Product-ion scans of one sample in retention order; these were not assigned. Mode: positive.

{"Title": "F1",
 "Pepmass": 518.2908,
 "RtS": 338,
 "peaks": [[395.227,229],[396.228,76],[413.236,484],[414.240,150],[431.247,810],[432.249,230],[433.252,44],[449.259,612],[450.258,180],[451.266,23],[467.268,999],[468.271,318],[469.267,47],[485.280,24]]}

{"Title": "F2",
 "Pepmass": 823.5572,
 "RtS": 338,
 "peaks": [[135.121,25],[357.279,124],[359.282,33],[395.225,25],[413.242,108],[414.240,46],[431.248,455],[432.244,47],[432.283,43],[435.011,27],[449.257,429],[450.263,98],[467.268,999],[468.269,162],[469.266,75],[787.518,70],[805.525,116],[806.525,102]]}

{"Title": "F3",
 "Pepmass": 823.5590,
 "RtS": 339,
 "peaks": [[357.280,109],[358.284,89],[413.240,134],[431.247,485],[432.242,113],[449.257,425],[450.260,178],[467.267,999],[468.271,244],[469.278,122],[485.283,89],[749.395,45],[787.515,69],[802.493,43],[805.543,75],[806.533,62]]}

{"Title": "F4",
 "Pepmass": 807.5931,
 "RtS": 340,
 "peaks": [[357.283,123],[415.282,999],[416.285,303],[417.289,40],[749.164,43]]}

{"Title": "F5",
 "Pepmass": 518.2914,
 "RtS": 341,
 "peaks": [[142.029,35],[181.018,35],[395.224,304],[396.227,163],[413.135,35],[413.233,467],[414.242,190],[431.250,999],[431.366,40],[432.251,221],[433.249,60],[449.258,655],[450.258,173],[451.256,59],[467.223,37],[467.270,793],[468.272,270],[471.272,35]]}

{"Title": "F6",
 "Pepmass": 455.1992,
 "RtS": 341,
 "peaks": [[210.129,193],[211.131,41],[238.122,37],[266.154,999],[267.158,244]]}

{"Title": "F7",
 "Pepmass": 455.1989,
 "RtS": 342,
 "peaks": [[72.045,31],[210.129,220],[211.135,42],[266.154,999],[267.157,165]]}

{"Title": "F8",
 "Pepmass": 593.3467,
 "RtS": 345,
 "peaks": [[124.077,87],[180.102,999],[181.107,164],[188.073,40],[205.099,41],[303.172,636],[304.175,135],[337.255,27],[343.165,161],[344.171,98],[468.248,97],[469.250,29],[541.354,25]]}

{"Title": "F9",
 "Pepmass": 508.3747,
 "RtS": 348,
 "peaks": [[97.103,172],[133.101,140],[145.100,119],[161.133,166],[199.148,157],[213.165,122],[227.181,231],[241.193,206],[253.198,434],[281.221,243],[337.253,119],[379.301,586],[429.230,282],[447.246,444],[454.333,999],[455.336,309],[465.253,686],[466.260,270]]}

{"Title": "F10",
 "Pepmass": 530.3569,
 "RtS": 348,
 "peaks": [[332.902,293],[338.263,353],[428.036,298],[447.241,515],[455.317,454],[465.250,999],[469.238,353],[494.317,540],[512.346,353],[513.344,504]]}

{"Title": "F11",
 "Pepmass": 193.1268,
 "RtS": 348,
 "peaks": [[65.038,50],[77.039,186],[79.053,114],[81.070,174],[84.082,65],[91.055,999],[92.058,88],[93.070,73],[95.048,56],[103.056,75],[105.044,62],[105.071,122],[107.050,180],[109.066,55],[137.063,61]]}

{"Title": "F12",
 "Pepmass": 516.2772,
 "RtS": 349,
 "peaks": [[429.230,106],[430.232,96],[431.262,41],[446.225,47],[447.243,443],[448.248,124],[449.232,42],[465.255,999],[466.256,227],[467.276,45],[469.246,51],[488.273,85],[513.404,40]]}

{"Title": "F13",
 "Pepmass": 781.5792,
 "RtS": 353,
 "peaks": [[337.253,143],[338.258,36],[355.264,862],[356.267,192],[357.277,121],[373.274,999],[374.278,280],[375.283,44],[391.284,406],[392.290,98]]}

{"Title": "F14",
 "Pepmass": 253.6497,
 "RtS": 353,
 "peaks": [[105.072,93],[107.086,87],[112.990,90],[121.103,83],[127.061,85],[145.102,102],[157.016,81],[159.117,119],[178.101,108],[187.108,297],[195.102,147],[196.112,213],[197.109,192],[205.115,80],[206.114,430],[215.120,465],[224.126,999],[233.129,125]]}

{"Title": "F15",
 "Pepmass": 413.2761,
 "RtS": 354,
 "peaks": [[95.086,112],[105.070,114],[109.102,116],[121.101,159],[133.102,269],[135.116,172],[147.119,190],[159.119,173],[161.132,207],[173.131,127],[227.142,111],[337.252,448],[338.253,138],[355.264,458],[356.262,119],[357.279,247],[395.232,118],[411.221,999]]}

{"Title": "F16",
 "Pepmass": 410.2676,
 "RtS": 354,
 "peaks": [[83.087,45],[119.085,45],[133.101,38],[173.133,51],[213.163,63],[227.180,38],[245.189,38],[261.181,45],[319.244,78],[337.252,436],[338.258,102],[339.265,41],[355.262,999],[356.266,313],[357.276,145],[373.275,356],[374.275,78],[392.245,99]]}

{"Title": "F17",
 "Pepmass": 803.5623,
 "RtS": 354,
 "peaks": [[355.263,58],[357.279,44],[373.274,75],[374.278,21],[391.284,22],[413.266,999],[414.271,285],[415.281,268],[416.285,53],[431.279,25]]}

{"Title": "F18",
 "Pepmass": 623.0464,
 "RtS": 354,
 "peaks": [[289.940,58],[290.928,52],[331.957,49],[351.957,55],[393.972,185],[413.975,69],[415.974,151],[455.984,121],[457.983,87],[475.994,227],[477.989,323],[540.007,999],[541.011,116],[558.016,371]]}

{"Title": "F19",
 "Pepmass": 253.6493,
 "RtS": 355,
 "peaks": [[105.071,81],[107.085,82],[112.991,170],[119.086,161],[131.085,155],[159.118,134],[161.133,110],[170.078,79],[178.100,124],[187.107,110],[195.107,99],[196.110,162],[197.109,234],[206.113,265],[215.120,465],[224.126,999],[233.130,108],[251.096,104]]}

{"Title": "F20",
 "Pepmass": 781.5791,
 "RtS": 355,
 "peaks": [[161.133,28],[191.144,34],[221.157,20],[337.254,205],[338.255,34],[339.269,45],[340.269,32],[355.263,900],[356.268,215],[357.278,757],[358.282,174],[359.281,26],[373.274,999],[374.278,285],[375.286,132],[391.284,425],[392.289,120],[393.289,27]]}

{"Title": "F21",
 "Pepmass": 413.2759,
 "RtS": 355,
 "peaks": [[81.068,160],[107.084,165],[119.085,200],[121.101,181],[133.101,336],[135.118,213],[145.102,171],[147.118,208],[148.122,215],[159.116,342],[161.132,260],[169.103,232],[229.156,180],[283.121,210],[337.251,358],[355.266,312],[356.267,155],[411.222,999]]}

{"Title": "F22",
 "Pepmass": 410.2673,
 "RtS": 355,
 "peaks": [[81.070,88],[149.133,116],[159.116,97],[173.135,87],[175.149,125],[247.170,174],[319.243,84],[321.253,130],[337.253,470],[338.248,89],[353.251,88],[355.264,999],[356.268,284],[357.278,457],[373.272,414],[374.278,90],[375.281,98],[392.247,133]]}

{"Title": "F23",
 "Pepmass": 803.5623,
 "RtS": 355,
 "peaks": [[355.265,43],[357.283,57],[373.277,44],[413.266,999],[414.269,282],[415.283,798],[416.283,182],[429.245,26],[431.278,48],[432.279,22]]}

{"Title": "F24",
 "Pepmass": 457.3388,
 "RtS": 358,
 "peaks": [[85.032,35],[211.144,43],[266.150,39],[309.257,40],[330.902,34],[411.229,60],[413.266,999],[414.270,410],[415.277,192],[417.234,34],[431.269,68],[437.239,68],[447.236,60]]}

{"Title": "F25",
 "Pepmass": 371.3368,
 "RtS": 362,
 "peaks": [[71.087,80],[81.071,61],[82.947,63],[85.101,56],[100.971,56],[109.102,57],[121.067,53],[162.920,60],[186.920,71],[187.146,59],[199.150,66],[211.209,61],[228.976,56],[232.924,61],[244.878,85],[268.264,999],[270.271,53]]}

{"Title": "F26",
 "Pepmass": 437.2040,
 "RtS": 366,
 "peaks": [[95.087,478],[107.087,593],[161.131,375],[203.178,430],[257.227,424],[283.245,448],[303.124,763],[371.211,424],[373.970,406],[383.328,999]]}

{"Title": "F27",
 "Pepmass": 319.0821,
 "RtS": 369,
 "peaks": [[121.029,595],[122.033,51],[138.995,999],[139.997,86],[140.916,44],[140.992,190],[160.922,72],[233.006,50],[233.037,345],[234.039,85],[235.035,112]]}

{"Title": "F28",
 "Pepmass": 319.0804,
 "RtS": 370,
 "peaks": [[121.028,571],[122.033,43],[129.011,28],[138.995,999],[139.998,87],[140.991,257],[233.038,233],[235.032,68]]}

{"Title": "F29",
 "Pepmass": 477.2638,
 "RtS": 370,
 "peaks": [[395.228,135],[396.229,36],[413.239,251],[414.239,71],[431.249,659],[432.253,231],[433.253,33],[449.258,999],[450.259,303],[451.267,59],[467.269,137],[468.271,61]]}

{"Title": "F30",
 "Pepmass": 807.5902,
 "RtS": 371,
 "peaks": [[357.279,326],[358.283,90],[415.282,999],[416.286,257],[417.289,41],[433.293,222],[434.296,59],[449.258,59],[787.520,24],[805.527,57]]}

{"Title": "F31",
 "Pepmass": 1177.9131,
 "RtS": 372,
 "peaks": [[357.280,999],[358.283,261],[359.286,33],[375.290,369],[376.294,91],[393.301,80],[394.304,21],[749.571,41],[785.593,202],[786.597,113],[787.599,33]]}

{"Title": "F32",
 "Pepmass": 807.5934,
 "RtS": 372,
 "peaks": [[357.280,333],[358.282,88],[415.283,999],[416.287,256],[417.290,44],[433.294,229],[434.298,59],[449.258,60],[787.518,26],[805.528,52]]}

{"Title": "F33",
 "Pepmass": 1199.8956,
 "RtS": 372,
 "peaks": [[357.281,82],[358.284,31],[415.283,999],[416.287,243],[417.289,43],[433.293,213],[434.298,61],[611.429,63],[611.930,55],[612.431,25],[804.563,21],[807.576,374],[808.578,188],[809.578,59]]}

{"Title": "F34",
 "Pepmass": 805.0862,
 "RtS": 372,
 "peaks": [[357.279,370],[358.283,92],[415.282,999],[416.286,200],[417.286,26],[433.294,237],[434.296,50],[787.518,32]]}

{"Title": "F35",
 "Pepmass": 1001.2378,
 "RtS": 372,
 "peaks": [[357.280,999],[358.284,216],[415.281,180],[590.916,109],[611.427,582],[611.932,394],[612.435,115],[778.056,108],[786.559,116],[787.062,157],[787.555,140],[795.559,257],[796.064,209],[796.567,127],[804.567,259],[805.069,285],[805.555,236],[807.575,120]]}

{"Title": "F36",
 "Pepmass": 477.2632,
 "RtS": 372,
 "peaks": [[357.278,20],[395.224,127],[396.233,29],[413.237,243],[414.242,62],[431.247,708],[432.251,223],[433.255,37],[449.258,999],[450.262,262],[451.265,42],[467.268,167],[468.276,54]]}

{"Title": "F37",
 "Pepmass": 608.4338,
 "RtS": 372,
 "peaks": [[275.200,37],[339.270,26],[357.280,999],[358.282,241],[415.282,65],[431.247,101],[432.250,39],[433.293,21],[449.258,366],[450.262,121],[451.261,23],[467.269,68]]}

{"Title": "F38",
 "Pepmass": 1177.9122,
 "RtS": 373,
 "peaks": [[339.268,24],[357.280,999],[358.283,254],[359.285,46],[375.290,331],[376.294,88],[393.302,76],[749.570,32],[785.592,186],[786.596,102],[787.599,26]]}

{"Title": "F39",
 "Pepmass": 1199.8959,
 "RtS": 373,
 "peaks": [[357.281,45],[415.282,999],[416.285,260],[417.291,35],[433.292,205],[434.296,64],[611.426,45],[611.933,33],[807.575,377],[808.577,184],[809.583,61]]}

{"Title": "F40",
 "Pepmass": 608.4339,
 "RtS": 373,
 "peaks": [[175.151,22],[195.137,26],[247.173,33],[275.201,25],[339.265,26],[357.279,999],[358.283,208],[359.284,33],[415.282,98],[431.248,133],[432.253,36],[449.259,298],[450.258,81],[467.264,69]]}

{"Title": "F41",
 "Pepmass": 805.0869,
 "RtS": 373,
 "peaks": [[357.279,160],[358.283,54],[415.282,999],[416.287,196],[417.291,25],[433.292,210],[434.297,48]]}

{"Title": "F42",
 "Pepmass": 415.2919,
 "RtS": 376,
 "peaks": [[95.087,256],[107.086,263],[109.101,218],[121.099,258],[133.102,154],[135.117,231],[147.119,215],[149.134,329],[161.132,315],[175.149,185],[201.167,190],[229.195,155],[247.169,297],[357.278,999],[358.282,364],[395.228,517],[396.231,290],[413.236,942]]}

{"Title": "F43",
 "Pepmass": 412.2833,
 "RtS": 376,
 "peaks": [[135.117,38],[147.118,37],[149.133,42],[189.162,39],[195.141,38],[207.136,37],[215.181,64],[221.155,50],[229.196,57],[243.211,52],[261.189,44],[275.200,38],[301.217,41],[339.268,53],[357.279,999],[358.285,227],[359.286,42],[395.224,48]]}

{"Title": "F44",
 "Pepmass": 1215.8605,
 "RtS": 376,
 "peaks": [[431.259,22],[823.540,999],[824.045,31],[824.543,507],[825.543,146],[826.545,45],[827.536,26],[829.558,64]]}

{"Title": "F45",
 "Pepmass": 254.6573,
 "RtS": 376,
 "peaks": [[81.069,587],[91.054,275],[93.071,410],[95.086,470],[105.071,305],[107.087,507],[109.102,473],[130.045,276],[135.115,235],[143.054,297],[170.079,414],[171.086,235],[177.085,321],[178.093,241],[184.097,288],[216.130,331],[225.133,999],[247.099,351]]}

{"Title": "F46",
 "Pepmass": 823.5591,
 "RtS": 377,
 "peaks": [[339.270,77],[357.281,132],[415.281,152],[431.256,698],[432.258,139],[433.214,134],[449.267,153],[467.270,122],[494.486,80],[608.427,100],[608.917,100],[612.442,131],[627.391,999],[627.893,635],[628.402,302],[628.905,174],[629.401,106],[631.926,88]]}

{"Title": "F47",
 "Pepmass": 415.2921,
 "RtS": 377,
 "peaks": [[95.086,296],[107.087,300],[109.103,252],[121.102,241],[133.102,276],[135.117,293],[147.119,309],[161.134,300],[175.149,220],[215.177,310],[247.170,255],[261.187,242],[275.201,227],[357.280,999],[358.281,370],[395.228,596],[396.232,237],[413.239,988]]}

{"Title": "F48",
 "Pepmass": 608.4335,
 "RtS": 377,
 "peaks": [[339.271,39],[357.280,999],[358.282,308],[359.284,24],[394.265,31],[403.268,59],[412.273,67],[412.775,52],[421.278,64],[421.780,29],[431.249,46],[449.259,87],[467.267,33],[590.911,22],[599.417,59],[599.912,24]]}

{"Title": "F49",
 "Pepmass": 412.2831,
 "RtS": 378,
 "peaks": [[147.117,49],[149.134,30],[161.133,49],[163.148,30],[195.138,36],[215.179,57],[221.155,33],[235.170,34],[243.210,43],[247.169,55],[261.183,33],[275.203,48],[321.260,37],[339.266,43],[357.278,999],[358.282,236],[359.285,42],[395.223,39]]}

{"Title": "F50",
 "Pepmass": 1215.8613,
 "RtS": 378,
 "peaks": [[823.539,999],[824.038,29],[824.543,463],[825.547,153],[826.553,31],[829.556,61]]}

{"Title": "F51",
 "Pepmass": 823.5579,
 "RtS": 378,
 "peaks": [[357.276,165],[358.286,140],[383.331,217],[431.259,622],[432.259,143],[437.265,123],[449.259,126],[467.269,92],[608.925,70],[609.423,73],[612.439,87],[622.041,75],[627.392,999],[627.892,801],[628.395,151]]}

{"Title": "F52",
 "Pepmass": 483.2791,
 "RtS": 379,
 "peaks": [[135.118,52],[243.214,59],[308.299,51],[393.026,49],[417.227,46],[435.255,122],[436.254,60],[437.264,999],[438.270,176],[439.267,79],[447.242,48],[449.250,43],[455.283,45]]}

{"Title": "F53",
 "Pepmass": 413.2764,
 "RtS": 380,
 "peaks": [[81.069,607],[105.071,767],[107.087,584],[109.102,882],[119.086,699],[133.104,506],[145.101,999],[147.117,614],[161.132,493],[171.122,614],[199.149,640],[211.153,457],[213.163,539],[254.205,839],[355.262,588],[357.279,398],[397.311,751],[398.325,412]]}

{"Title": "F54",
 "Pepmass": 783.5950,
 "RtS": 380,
 "peaks": [[67.057,30],[337.254,216],[338.252,63],[339.267,49],[355.263,999],[356.266,368],[357.279,471],[358.280,120],[359.290,34],[373.275,578],[374.277,183],[375.285,72],[622.017,28],[666.175,37],[680.122,28]]}

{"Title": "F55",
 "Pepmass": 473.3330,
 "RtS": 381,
 "peaks": [[80.947,68],[165.017,47],[306.278,71],[337.259,35],[411.224,60],[412.225,69],[413.262,72],[429.231,635],[430.235,119],[435.245,129],[436.252,70],[437.262,55],[447.170,36],[447.244,999],[448.243,360],[449.239,42],[465.266,40],[471.306,139]]}

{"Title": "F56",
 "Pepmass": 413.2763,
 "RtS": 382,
 "peaks": [[81.069,162],[95.086,210],[109.101,168],[119.087,381],[133.103,187],[145.101,430],[147.116,283],[159.116,201],[161.135,163],[185.135,243],[199.148,253],[227.176,379],[239.180,183],[337.254,331],[355.264,254],[356.265,166],[397.310,999],[411.217,201]]}

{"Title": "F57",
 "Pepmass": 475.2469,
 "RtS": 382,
 "peaks": [[118.996,23],[306.280,50],[387.203,23],[395.215,30],[411.226,40],[413.262,50],[414.263,29],[429.231,570],[430.234,154],[431.245,107],[438.245,23],[447.242,999],[448.246,328],[449.250,110],[465.250,49],[472.320,45],[473.325,411]]}

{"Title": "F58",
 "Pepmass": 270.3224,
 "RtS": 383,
 "peaks": [[56.966,50],[57.069,46],[102.127,83],[156.176,65],[159.119,51],[184.202,63],[186.222,999],[187.225,146]]}

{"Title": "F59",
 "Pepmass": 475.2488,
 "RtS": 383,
 "peaks": [[80.949,42],[82.947,40],[369.164,32],[411.215,44],[413.245,38],[429.233,357],[430.237,182],[432.251,29],[435.241,35],[447.242,999],[448.246,280],[449.254,81],[466.247,26],[467.268,27],[473.323,254]]}

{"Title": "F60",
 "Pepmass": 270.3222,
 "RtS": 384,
 "peaks": [[84.960,58],[85.101,47],[148.896,40],[184.207,108],[186.221,999],[187.224,123],[188.228,58],[197.051,37],[199.946,36],[206.902,34]]}

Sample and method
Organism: Homo sapiens
Acquired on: maXis
Preparation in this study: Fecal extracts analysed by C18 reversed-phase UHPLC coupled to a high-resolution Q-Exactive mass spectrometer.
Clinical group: Crohn's disease
Material: feces
Study: IBD Severity Part 2 Human Samples
Keywords: Human, IBD, Fecal, Serum
